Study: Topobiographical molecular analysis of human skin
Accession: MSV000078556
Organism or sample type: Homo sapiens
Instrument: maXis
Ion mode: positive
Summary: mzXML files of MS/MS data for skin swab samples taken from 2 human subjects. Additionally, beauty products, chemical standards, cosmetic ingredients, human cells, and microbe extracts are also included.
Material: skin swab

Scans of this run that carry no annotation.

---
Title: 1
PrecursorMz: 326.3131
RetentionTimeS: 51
mz: [111.078, 121.102, 122.107, 201.187, 215.209, 247.238, 267.264, 285.277, 286.282, 303.286]
rel: [8, 7, 7, 8, 9, 7, 24, 100, 22, 26]

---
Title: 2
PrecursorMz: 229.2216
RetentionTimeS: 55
mz: [96.961, 114.971, 128.951, 143.994, 145.930, 163.939, 181.949, 182.953, 186.955, 204.965]
rel: [26, 35, 24, 21, 66, 86, 84, 23, 100, 28]

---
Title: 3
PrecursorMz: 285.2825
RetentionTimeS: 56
mz: [103.075, 111.113, 117.092, 121.100, 125.095, 153.124, 163.149, 181.153, 209.190, 229.222]
rel: [100, 79, 68, 87, 66, 95, 84, 76, 87, 68]

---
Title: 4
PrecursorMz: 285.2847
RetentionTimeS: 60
mz: [101.061, 103.077, 117.091, 121.102, 139.112, 163.144, 167.143, 173.155, 195.174, 201.186]
rel: [64, 81, 79, 66, 100, 76, 94, 94, 70, 94]

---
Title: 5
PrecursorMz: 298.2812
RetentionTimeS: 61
mz: [93.068, 105.078, 187.169, 239.235, 256.196, 257.246, 258.249, 275.258, 276.263, 279.231]
rel: [9, 9, 14, 11, 9, 100, 26, 39, 12, 11]

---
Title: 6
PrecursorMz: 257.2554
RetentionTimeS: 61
mz: [97.103, 103.075, 117.092, 125.094, 131.105, 149.133, 153.126, 187.167, 193.138, 213.925]
rel: [58, 93, 68, 59, 73, 99, 62, 100, 39, 59]

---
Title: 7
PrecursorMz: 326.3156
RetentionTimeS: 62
mz: [95.086, 103.074, 109.100, 111.115, 131.087, 267.267, 285.276, 286.282, 287.287, 303.288]
rel: [9, 7, 7, 6, 5, 7, 100, 18, 7, 30]

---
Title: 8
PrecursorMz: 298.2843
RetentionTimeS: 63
mz: [95.085, 117.089, 165.168, 201.182, 239.235, 257.246, 258.251, 259.255, 275.255, 276.259]
rel: [14, 12, 7, 7, 14, 100, 33, 7, 30, 14]

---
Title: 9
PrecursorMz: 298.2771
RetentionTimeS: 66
mz: [103.075, 113.134, 153.132, 187.168, 239.235, 240.242, 257.246, 258.250, 275.257, 276.262]
rel: [7, 6, 6, 13, 22, 7, 100, 20, 32, 9]

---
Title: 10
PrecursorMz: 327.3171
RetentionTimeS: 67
mz: [97.100, 103.076, 117.090, 123.118, 181.157, 249.274, 267.268, 285.278, 286.281, 303.288]
rel: [6, 10, 8, 6, 11, 7, 10, 100, 20, 30]

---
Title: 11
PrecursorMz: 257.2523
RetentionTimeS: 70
mz: [103.075, 117.092, 121.100, 125.097, 131.106, 139.111, 177.160, 187.172, 201.187, 219.207]
rel: [100, 46, 44, 52, 36, 32, 34, 42, 34, 32]

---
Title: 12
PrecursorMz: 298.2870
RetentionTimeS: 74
mz: [109.098, 117.091, 137.131, 139.109, 239.233, 240.242, 257.247, 258.251, 275.259, 276.262]
rel: [10, 10, 8, 11, 14, 12, 100, 34, 37, 14]

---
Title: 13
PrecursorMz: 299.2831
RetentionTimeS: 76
mz: [123.115, 125.133, 159.142, 181.153, 202.193, 239.236, 257.246, 258.251, 275.257, 276.262]
rel: [9, 10, 8, 10, 8, 19, 100, 29, 31, 9]

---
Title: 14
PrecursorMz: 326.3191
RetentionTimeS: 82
mz: [109.104, 139.115, 139.149, 264.844, 267.268, 268.268, 285.277, 286.282, 303.288, 304.296]
rel: [6, 6, 6, 6, 15, 15, 100, 25, 17, 9]

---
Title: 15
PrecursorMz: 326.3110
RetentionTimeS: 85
mz: [95.084, 97.995, 103.077, 123.115, 173.156, 249.253, 267.266, 285.278, 286.284, 303.288]
rel: [8, 6, 6, 6, 6, 6, 18, 100, 18, 28]

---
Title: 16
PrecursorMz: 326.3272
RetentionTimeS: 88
mz: [109.102, 123.114, 137.130, 249.253, 267.266, 285.277, 286.278, 287.282, 303.287, 304.288]
rel: [11, 11, 14, 8, 18, 100, 28, 9, 24, 9]

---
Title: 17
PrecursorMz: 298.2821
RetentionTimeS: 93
mz: [103.074, 117.092, 131.107, 201.182, 239.238, 240.239, 257.247, 258.250, 275.258, 276.258]
rel: [7, 9, 7, 6, 7, 5, 100, 31, 13, 7]

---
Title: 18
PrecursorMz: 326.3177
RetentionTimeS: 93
mz: [97.100, 101.062, 137.132, 195.171, 267.266, 268.273, 285.279, 286.283, 303.290, 304.290]
rel: [10, 6, 8, 9, 25, 8, 100, 25, 23, 9]

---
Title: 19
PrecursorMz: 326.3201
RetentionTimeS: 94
mz: [95.083, 151.152, 173.152, 191.184, 211.125, 267.269, 285.278, 286.283, 287.284, 303.289]
rel: [6, 6, 5, 6, 5, 17, 100, 27, 6, 15]

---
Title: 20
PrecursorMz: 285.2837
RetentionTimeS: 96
mz: [103.076, 111.117, 117.091, 121.100, 125.094, 126.099, 135.117, 164.147, 173.154, 229.215]
rel: [100, 68, 74, 83, 60, 53, 66, 85, 57, 70]

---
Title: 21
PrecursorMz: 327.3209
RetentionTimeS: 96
mz: [95.087, 111.115, 123.114, 173.154, 249.262, 267.268, 285.277, 286.283, 287.287, 303.289]
rel: [5, 5, 6, 6, 5, 7, 100, 12, 6, 11]

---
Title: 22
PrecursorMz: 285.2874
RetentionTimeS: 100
mz: [103.074, 125.095, 135.120, 139.109, 149.129, 167.142, 173.153, 223.207, 247.244, 265.252]
rel: [42, 100, 49, 53, 46, 47, 40, 40, 39, 56]

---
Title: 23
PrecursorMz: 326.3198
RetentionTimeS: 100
mz: [103.075, 117.091, 193.192, 243.224, 249.265, 267.267, 285.279, 286.279, 303.281, 304.288]
rel: [11, 6, 9, 7, 6, 11, 100, 13, 20, 9]

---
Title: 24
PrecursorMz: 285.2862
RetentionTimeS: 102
mz: [95.087, 109.099, 111.080, 117.089, 121.101, 139.114, 145.123, 153.128, 163.147, 265.252]
rel: [59, 71, 59, 90, 90, 70, 66, 100, 62, 78]

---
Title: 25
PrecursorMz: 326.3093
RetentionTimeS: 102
mz: [103.076, 123.115, 131.109, 149.134, 177.161, 267.268, 285.277, 286.282, 303.287, 304.289]
rel: [8, 9, 8, 19, 10, 28, 100, 33, 16, 11]

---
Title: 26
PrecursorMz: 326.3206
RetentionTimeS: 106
mz: [109.099, 117.098, 216.043, 249.255, 267.268, 268.270, 285.278, 286.281, 303.291, 304.290]
rel: [13, 9, 10, 12, 33, 21, 100, 23, 21, 19]

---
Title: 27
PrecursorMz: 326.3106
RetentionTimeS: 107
mz: [95.083, 103.075, 109.102, 215.201, 265.253, 267.268, 285.277, 286.281, 287.285, 303.287]
rel: [19, 10, 8, 8, 7, 17, 100, 11, 8, 14]

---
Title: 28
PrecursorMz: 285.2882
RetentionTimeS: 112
mz: [101.056, 103.075, 111.120, 125.097, 125.132, 135.118, 173.153, 215.200, 229.213, 247.243]
rel: [37, 100, 42, 30, 49, 28, 42, 41, 41, 34]

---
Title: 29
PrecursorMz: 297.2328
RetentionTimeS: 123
mz: [101.066, 137.133, 149.116, 163.134, 164.139, 239.238, 257.248, 258.245, 275.259, 276.261]
rel: [9, 12, 27, 9, 9, 14, 100, 18, 14, 11]

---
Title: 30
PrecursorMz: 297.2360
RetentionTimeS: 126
mz: [103.074, 117.093, 131.105, 149.112, 187.160, 237.059, 239.234, 257.246, 275.260, 276.264]
rel: [11, 17, 31, 17, 10, 10, 20, 100, 29, 14]
